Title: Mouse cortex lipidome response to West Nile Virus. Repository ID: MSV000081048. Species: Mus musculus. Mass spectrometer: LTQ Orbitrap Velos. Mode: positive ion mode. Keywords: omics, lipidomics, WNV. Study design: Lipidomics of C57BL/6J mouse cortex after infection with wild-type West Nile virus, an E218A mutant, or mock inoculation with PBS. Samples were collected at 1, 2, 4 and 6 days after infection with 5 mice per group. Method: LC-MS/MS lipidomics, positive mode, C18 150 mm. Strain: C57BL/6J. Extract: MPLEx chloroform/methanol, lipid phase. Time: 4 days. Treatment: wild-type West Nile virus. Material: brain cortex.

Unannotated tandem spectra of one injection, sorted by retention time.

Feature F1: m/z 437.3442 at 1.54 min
strong, over 25%	322.931 324.865 392.312
weak, up to 25%	210.947 213.048 326.253 326.935 391.441 419.123 420.259

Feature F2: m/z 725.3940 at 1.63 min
strong, over 25%	351.366 611.184 693.862 707.538 708.402
weak, up to 25%	339.997 540.556 639.662 640.922 682.085

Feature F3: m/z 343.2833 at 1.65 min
strong, over 25%	119.005 231.193 240.301 243.126 298.689 299.700 325.010
weak, up to 25%	285.148 298.068 326.105

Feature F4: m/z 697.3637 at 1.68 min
strong, over 25%	323.327 340.006 611.758 612.693 653.106 679.436 680.351
weak, up to 25%	599.254 633.900 652.299

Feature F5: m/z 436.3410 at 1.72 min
strong, over 25%	98.984 210.950
weak, up to 25%	90.090 92.044 106.866 128.953 192.021 212.947 346.274 422.387

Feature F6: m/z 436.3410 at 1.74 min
strong, over 25%	391.222
weak, up to 25%	210.965 213.032 321.927 322.857 323.970 324.837 326.961 418.390 419.177

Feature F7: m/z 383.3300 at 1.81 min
strong, over 25%	338.805 365.097
weak, up to 25%	163.211 175.034 247.186 263.064 324.868 327.107 337.884 365.876

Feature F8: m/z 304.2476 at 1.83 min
strong, over 25%	164.920
weak, up to 25%	128.953 191.116 218.863 278.826 304.245

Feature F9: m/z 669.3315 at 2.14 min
strong, over 25%	295.283 340.177 584.325 624.154 625.001 625.856 651.020 652.230
weak, up to 25%	571.870 607.126

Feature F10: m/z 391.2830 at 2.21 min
strong, over 25%	113.041 148.953 279.106
weak, up to 25%	166.965 260.993

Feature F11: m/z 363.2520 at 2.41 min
strong, over 25%	247.046 265.025
weak, up to 25%	148.999 304.801 318.718 327.320 328.405 344.953 346.008

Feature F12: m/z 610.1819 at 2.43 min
strong, over 25%	149.044 221.084 239.094 281.050 285.009 299.061 355.069
weak, up to 25%	344.974 400.984 418.993

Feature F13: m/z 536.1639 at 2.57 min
strong, over 25%	149.044 281.050 299.061 415.035
weak, up to 25%	167.055 221.083 223.063 341.016 344.975 359.027

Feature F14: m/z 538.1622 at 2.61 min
strong, over 25%	505.219 521.169
weak, up to 25%	280.917 282.028 282.984 395.048 439.702 458.897 520.292 522.221

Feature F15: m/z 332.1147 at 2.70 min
strong, over 25%	188.993 287.168
weak, up to 25%	256.002 269.148 285.109 290.241 297.132 314.226 315.108

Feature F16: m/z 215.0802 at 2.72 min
strong, over 25%	59.080 117.110 197.122
weak, up to 25%	127.081 156.174 157.034 159.007 169.221 172.154 198.100

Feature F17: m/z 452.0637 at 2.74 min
strong, over 25%	308.970 396.047 433.945
weak, up to 25%	332.051 350.194 388.193 389.338 395.111 407.131 420.244

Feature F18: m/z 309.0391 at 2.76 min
strong, over 25%	166.005 175.128 263.899 273.222 290.681 291.323 292.248
weak, up to 25%	189.046 199.021 246.031

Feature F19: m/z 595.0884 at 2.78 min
strong, over 25%	451.946 497.120 521.136 522.326 536.926 549.383 550.216 576.316 577.375 578.366

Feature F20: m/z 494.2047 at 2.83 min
strong, over 25%	449.113
weak, up to 25%	338.272 431.217 436.213 448.193 450.068 462.238 475.378 476.312 477.324

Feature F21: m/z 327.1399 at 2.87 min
strong, over 25%	250.957 309.197
weak, up to 25%	175.056 267.185 269.117 282.210 291.036 295.124 299.311 310.252

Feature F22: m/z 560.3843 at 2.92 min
strong, over 25%	542.330 543.309
weak, up to 25%	291.009 292.070 487.271 497.168 504.260 515.294 516.447 528.309

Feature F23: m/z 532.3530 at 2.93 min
strong, over 25%	375.171 431.234 487.296
weak, up to 25%	319.109 532.354

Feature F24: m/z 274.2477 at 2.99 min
strong, over 25%	139.057 142.070
weak, up to 25%	109.102 184.133 193.122 196.111 201.047 211.133 221.116 257.189

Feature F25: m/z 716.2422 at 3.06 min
strong, over 25%	268.032 563.191 698.478 699.500
weak, up to 25%	584.407 671.472 681.426 684.683 697.233 707.849

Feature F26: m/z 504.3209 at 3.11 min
strong, over 25%	108.044 375.171
weak, up to 25%	114.091 132.076 133.085 319.109 403.201 411.058 412.046 486.104

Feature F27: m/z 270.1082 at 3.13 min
strong, over 25%	136.061 137.065 270.108
weak, up to 25%	138.068

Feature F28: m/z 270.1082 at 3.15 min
strong, over 25%	135.974 136.990 137.924
weak, up to 25%	252.126 253.167

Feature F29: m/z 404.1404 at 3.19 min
strong, over 25%	386.166 387.309
weak, up to 25%	235.262 268.112 341.264 344.147 359.155 360.350 369.232 372.217

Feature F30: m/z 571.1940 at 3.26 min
strong, over 25%	122.993 553.436 554.343
weak, up to 25%	310.333 328.264 449.126 525.505 535.466 552.416 562.479

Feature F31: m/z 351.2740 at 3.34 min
strong, over 25%	351.275
weak, up to 25%	104.992 120.966 186.995 193.131 194.115 202.991 334.248

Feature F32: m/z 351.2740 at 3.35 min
strong, over 25%	268.947 351.278
weak, up to 25%	187.013 202.965 285.030 334.338

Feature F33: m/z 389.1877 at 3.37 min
strong, over 25%	221.120 269.039 307.147
weak, up to 25%	241.066 256.058 285.000 323.043 348.784 370.316 371.447

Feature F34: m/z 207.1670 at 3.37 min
strong, over 25%	207.167
weak, up to 25%	123.055 125.015 163.141 164.929 165.114 179.153

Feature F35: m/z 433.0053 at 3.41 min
strong, over 25%	268.911
weak, up to 25%	284.919 320.859 322.920 350.918 415.276

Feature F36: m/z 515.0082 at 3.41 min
strong, over 25%	104.992 186.995 268.998
weak, up to 25%	120.966 202.969 284.971

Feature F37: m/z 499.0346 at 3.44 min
strong, over 25%	416.985 437.173 454.951 467.455 480.408
weak, up to 25%	334.970 366.336 367.272 466.709 481.445

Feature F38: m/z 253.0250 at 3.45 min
strong, over 25%	171.022 175.114 217.231 235.223
weak, up to 25%	123.089 177.169 193.039 195.154 207.229 221.104

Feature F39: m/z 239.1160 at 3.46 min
strong, over 25%	133.086
weak, up to 25%	104.991 142.134 177.112 180.065 195.122 196.985 208.060 221.093 224.255

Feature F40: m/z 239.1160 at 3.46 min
strong, over 25%	132.974 177.030 221.124
weak, up to 25%	89.027 151.074 195.039

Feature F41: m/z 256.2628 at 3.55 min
strong, over 25%	238.240 239.155
weak, up to 25%	141.041 175.116 183.151 197.222 212.072 220.170 221.186 228.067

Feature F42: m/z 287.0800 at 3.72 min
strong, over 25%	177.008
weak, up to 25%	177.926 201.133 210.095 223.151 225.064 242.204 243.125 255.111 269.184

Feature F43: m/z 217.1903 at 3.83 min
strong, over 25%	172.078 199.189
weak, up to 25%	143.190 155.132 173.097 182.144 183.144 185.173 189.071 200.195

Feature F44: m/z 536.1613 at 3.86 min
strong, over 25%	149.045 281.051 299.061 415.035
weak, up to 25%	167.055 221.085 223.062 341.017 344.975 359.028

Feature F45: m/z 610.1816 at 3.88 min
strong, over 25%	149.044 221.083 239.094 281.050 285.009 299.061 355.068
weak, up to 25%	344.974 400.984 418.994

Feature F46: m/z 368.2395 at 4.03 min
strong, over 25%	323.261 350.139 351.179
weak, up to 25%	283.140 286.225 305.174 310.272 322.294 333.301 336.264

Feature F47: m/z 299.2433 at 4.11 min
strong, over 25%	215.142 253.194 281.189 282.206
weak, up to 25%	235.144 239.180 263.179 267.206 271.204 281.222

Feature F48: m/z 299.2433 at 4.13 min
strong, over 25%	199.106 241.242 267.174 281.243 282.260
weak, up to 25%	171.135 215.129 235.254 239.235 253.149

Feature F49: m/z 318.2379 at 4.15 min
strong, over 25%	300.135 301.075
weak, up to 25%	157.091 231.998 255.113 272.215 273.071 283.156 286.243 299.223

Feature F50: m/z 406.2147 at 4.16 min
strong, over 25%	250.118 388.178 406.215
weak, up to 25%	221.110 249.078 249.114 263.094 319.146 370.167 371.151

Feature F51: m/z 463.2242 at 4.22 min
strong, over 25%	445.224 463.230
weak, up to 25%	221.061 254.070 352.400 418.348 428.312 430.359 431.318 446.194

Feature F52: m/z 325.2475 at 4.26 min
strong, over 25%	290.153 307.179 308.143
weak, up to 25%	237.134 255.161 262.171 272.147 273.118 291.143 293.225

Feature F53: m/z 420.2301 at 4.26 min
strong, over 25%	251.111 420.230
weak, up to 25%	155.010 168.038 170.095 171.149 208.071 254.047 264.121 386.170

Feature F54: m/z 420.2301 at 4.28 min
strong, over 25%	251.063 376.210 403.172
weak, up to 25%	155.014 171.146 250.139 358.265 363.157 385.298 404.216

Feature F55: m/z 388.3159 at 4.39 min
strong, over 25%	138.127 221.110
weak, up to 25%	96.081 139.131 320.350 346.025 350.226 352.244 370.065 372.063

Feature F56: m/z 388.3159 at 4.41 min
strong, over 25%	330.167
weak, up to 25%	221.087 312.182 325.261 343.293 344.091 350.274 352.148 370.119 371.221

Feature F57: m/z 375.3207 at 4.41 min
strong, over 25%	172.133 233.083 234.087 257.131 307.171
weak, up to 25%	204.056 205.061 216.096 217.100 256.128

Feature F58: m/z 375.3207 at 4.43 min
strong, over 25%	172.076 212.085 294.218 312.281 357.214
weak, up to 25%	257.119 307.223 330.199 339.179 358.222

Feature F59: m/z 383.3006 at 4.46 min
strong, over 25%	248.051 325.186 349.131 365.254
weak, up to 25%	247.221 323.214 333.245 351.275 366.231

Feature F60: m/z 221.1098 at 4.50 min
strong, over 25%	161.138 193.064 203.204 204.008
weak, up to 25%	105.066 109.144 135.011 163.162 179.224 185.116

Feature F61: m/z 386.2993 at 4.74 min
strong, over 25%	138.127 350.229
weak, up to 25%	111.046 127.977 221.106 277.819 284.941 340.145 346.789 358.864

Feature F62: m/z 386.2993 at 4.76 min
strong, over 25%	323.199 328.222 341.183 350.323 368.215 369.280
weak, up to 25%	255.186 301.074 305.169 310.218

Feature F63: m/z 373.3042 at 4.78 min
strong, over 25%	292.258 310.193 328.278 355.265
weak, up to 25%	210.121 228.116 233.157 328.947 356.289 357.066

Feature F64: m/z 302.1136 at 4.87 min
strong, over 25%	239.160 257.124 284.127 285.107
weak, up to 25%	139.028 188.037 220.143 229.110 242.973 259.101

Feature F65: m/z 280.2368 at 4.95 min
strong, over 25%	235.137 245.258 262.250 263.254
weak, up to 25%	134.095 206.056 234.293 236.128 244.082 248.160

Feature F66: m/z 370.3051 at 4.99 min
strong, over 25%	128.953 221.109 328.081
weak, up to 25%	170.152 231.867 244.852 251.187 270.106 282.703

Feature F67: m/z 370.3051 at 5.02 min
strong, over 25%	325.254 352.297
weak, up to 25%	289.200 307.052 324.150 325.955 328.179 335.248 338.200 353.214

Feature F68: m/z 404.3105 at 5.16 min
strong, over 25%	185.075 276.161 294.163 341.180 359.167 386.201
weak, up to 25%	172.130 228.110 323.247 387.225

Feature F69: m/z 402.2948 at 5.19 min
strong, over 25%	339.190 357.190
weak, up to 25%	185.143 304.242 321.241 344.355 366.435 383.460 384.242 385.234

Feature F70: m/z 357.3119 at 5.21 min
strong, over 25%	245.176 294.166 339.118 340.099
weak, up to 25%	225.032 227.128 276.289 310.147 312.334 325.292

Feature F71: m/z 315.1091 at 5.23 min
strong, over 25%	128.115 129.138 187.170 203.046 241.031 269.278 270.232 270.930 297.187 298.190

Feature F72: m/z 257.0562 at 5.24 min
strong, over 25%	159.035
weak, up to 25%	131.063 183.115 222.190 225.008 226.087 238.109 239.115 240.102

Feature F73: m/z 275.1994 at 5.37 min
strong, over 25%	239.210 247.285 257.161 258.123
weak, up to 25%	151.163 161.045 175.120 177.113 215.237 240.248

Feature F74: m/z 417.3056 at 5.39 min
strong, over 25%	341.287 344.246 354.279 359.149 372.236 385.369 399.146 400.302
weak, up to 25%	332.071 357.206

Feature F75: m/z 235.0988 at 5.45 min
strong, over 25%	96.020 151.989 189.144 206.098 217.141
weak, up to 25%	170.048 193.096 207.107 208.165 218.154

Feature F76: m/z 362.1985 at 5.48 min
strong, over 25%	279.067 345.145
weak, up to 25%	139.982 157.062 159.124 206.088 209.125 223.154 317.162 344.416

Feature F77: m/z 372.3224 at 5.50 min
strong, over 25%	101.060 111.044 128.953 129.054 158.117 221.112 246.106 336.302 354.204

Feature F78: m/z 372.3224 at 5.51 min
strong, over 25%	259.219 260.206 309.152 327.202 354.262 356.094
weak, up to 25%	242.140 291.283 296.113 307.270

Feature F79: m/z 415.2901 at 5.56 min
strong, over 25%	201.029 298.225 357.304 370.235 397.300
weak, up to 25%	185.045 216.153 352.332 379.285 383.216

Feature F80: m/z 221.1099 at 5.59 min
strong, over 25%	175.203 179.052 185.109 193.125 203.168
weak, up to 25%	151.167 167.151 171.149 173.025 177.127

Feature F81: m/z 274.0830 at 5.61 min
strong, over 25%	239.185 256.140 257.226
weak, up to 25%	145.103 183.975 192.155 199.025 204.172 206.096 216.022

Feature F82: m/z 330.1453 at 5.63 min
strong, over 25%	285.046 294.190 312.201
weak, up to 25%	172.076 202.140 267.246 270.250 277.105 295.162 313.107

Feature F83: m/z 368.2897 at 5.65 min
strong, over 25%	194.114 224.125 350.231
weak, up to 25%	128.953 210.111 254.135 268.150 322.199 333.179 336.262

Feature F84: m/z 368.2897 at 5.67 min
strong, over 25%	194.052 224.135 238.158 268.138 323.213 336.295 350.193 351.250
weak, up to 25%	292.229 310.190

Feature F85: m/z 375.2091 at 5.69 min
strong, over 25%	375.206
weak, up to 25%	221.090 277.199 292.175 293.246 310.263 311.214 330.255 357.219 358.260

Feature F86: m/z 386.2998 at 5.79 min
strong, over 25%	276.254 323.200 341.178 350.233 354.270 368.272 369.254
weak, up to 25%	294.205 326.172 328.241

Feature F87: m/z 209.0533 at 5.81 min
strong, over 25%	126.955 181.030
weak, up to 25%	141.022 143.084 164.973 167.016 180.014 191.057

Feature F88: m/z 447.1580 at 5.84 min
strong, over 25%	289.119 429.382 430.392
weak, up to 25%	141.025 275.245 307.142 359.197 361.387 412.256 428.484

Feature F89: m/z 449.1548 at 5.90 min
strong, over 25%	393.121 431.284
weak, up to 25%	235.006 364.086 385.827 388.974 391.354 414.310 417.355 432.313

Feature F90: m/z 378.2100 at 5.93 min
strong, over 25%	295.114 360.202 361.178 378.210
weak, up to 25%	171.111 173.124 208.011 251.086 293.117 294.143

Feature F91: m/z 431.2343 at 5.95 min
strong, over 25%	318.877 320.848
weak, up to 25%	208.890 210.803 221.074 343.005 413.142 414.309

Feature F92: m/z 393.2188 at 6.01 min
strong, over 25%	337.042 375.091 376.240
weak, up to 25%	154.974 223.127 249.104 291.038 347.180 357.242 361.139

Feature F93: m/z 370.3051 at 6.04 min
strong, over 25%	328.081 334.234 340.005
weak, up to 25%	106.863 122.950 194.116 221.111 305.886 312.039 353.245

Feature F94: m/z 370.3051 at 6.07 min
strong, over 25%	266.196 307.139 325.213 334.258 352.289 353.261
weak, up to 25%	284.991 294.175 310.149 312.169

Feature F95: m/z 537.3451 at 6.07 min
strong, over 25%	149.045 207.056 224.082 226.080 281.050 282.051 299.061 300.062 416.035
weak, up to 25%	167.055

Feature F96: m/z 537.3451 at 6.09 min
strong, over 25%	224.037 226.013 296.236 520.133
weak, up to 25%	281.991 294.223 314.259 479.222 504.137 519.253

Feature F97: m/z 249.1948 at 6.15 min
strong, over 25%	206.056 232.102
weak, up to 25%	166.010 170.090 189.203 204.077 207.079 214.199 221.132 231.185

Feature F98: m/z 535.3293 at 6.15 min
strong, over 25%	207.057 224.083 226.080
weak, up to 25%	109.942 132.849 174.142 215.955 231.060 336.341 391.203

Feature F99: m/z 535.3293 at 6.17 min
strong, over 25%	224.067 226.008 294.242 312.238 503.266 517.292 518.314 519.179
weak, up to 25%	292.214 310.253

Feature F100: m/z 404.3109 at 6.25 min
strong, over 25%	247.069 276.241 359.222 386.216
weak, up to 25%	185.120 233.092 234.147 341.251 372.157 387.241
